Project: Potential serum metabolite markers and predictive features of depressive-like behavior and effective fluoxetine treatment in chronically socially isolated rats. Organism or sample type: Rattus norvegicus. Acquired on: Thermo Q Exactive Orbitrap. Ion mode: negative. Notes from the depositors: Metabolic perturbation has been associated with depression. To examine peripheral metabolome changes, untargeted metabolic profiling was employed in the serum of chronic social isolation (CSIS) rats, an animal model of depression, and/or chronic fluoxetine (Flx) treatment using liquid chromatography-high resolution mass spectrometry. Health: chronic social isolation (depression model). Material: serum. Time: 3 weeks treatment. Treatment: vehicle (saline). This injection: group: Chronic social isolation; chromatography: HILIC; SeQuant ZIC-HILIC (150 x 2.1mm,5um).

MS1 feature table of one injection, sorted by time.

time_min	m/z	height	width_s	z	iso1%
16.13	108.0579	7.4e4	13	-	-
16.13	294.9899	4.8e4	16	-	-
16.13	100.0576	4.8e4	13	-	-
16.13	89.0160	3.7e4	29	-	-
16.13	209.9977	3.5e4	13	-	-
16.13	268.0550	3.4e4	16	-	-
16.13	165.0785	3.4e4	16	-	-
16.13	109.0420	3.2e4	63	-	-
16.13	262.9980	2.7e4	13	-	-
16.13	252.0297	2.7e4	13	-	-
16.13	317.9637	2.0e4	16	-	-
16.13	128.0543	1.3e4	43	-	-
16.13	283.0221	1.3e4	20	-	-
16.13	214.0185	1.3e4	20	-	-
16.13	238.0240	1.1e4	13	-	-
16.13	103.0047	1.1e4	23	-	-
16.13	319.2275	1.1e4	76	-	-
16.13	129.9375	1.1e4	307	-	-
16.13	158.0469	1.1e4	62	-	-
16.13	72.0091	9.9e3	29	-	-
16.13	67.0298	9.7e3	13	-	-
16.13	99.9267	8.1e3	29	-	-
16.19	318.1427	4.0e5	13	-	-
16.19	154.0564	2.3e5	16	-	-
16.19	217.0582	2.0e5	16	1	7
16.19	340.1248	1.7e5	16	-	-
16.19	253.9871	1.7e5	16	-	-
16.19	147.0311	1.6e5	16	-	-
16.19	154.0545	9.7e4	13	-	-
16.19	89.0470	7.1e4	16	-	-
16.19	363.0509	6.4e4	16	-	-
16.19	231.0612	6.3e4	20	-	-
16.19	154.1135	6.2e4	13	-	-
16.19	190.0397	5.6e4	16	-	-
16.19	154.0526	5.4e4	13	-	-
16.19	508.1646	5.2e4	13	-	-
16.19	399.1009	5.2e4	13	-	-
16.19	212.0215	4.9e4	20	-	-
16.19	282.0054	4.9e4	16	-	-
16.19	129.0206	4.7e4	108	-	-
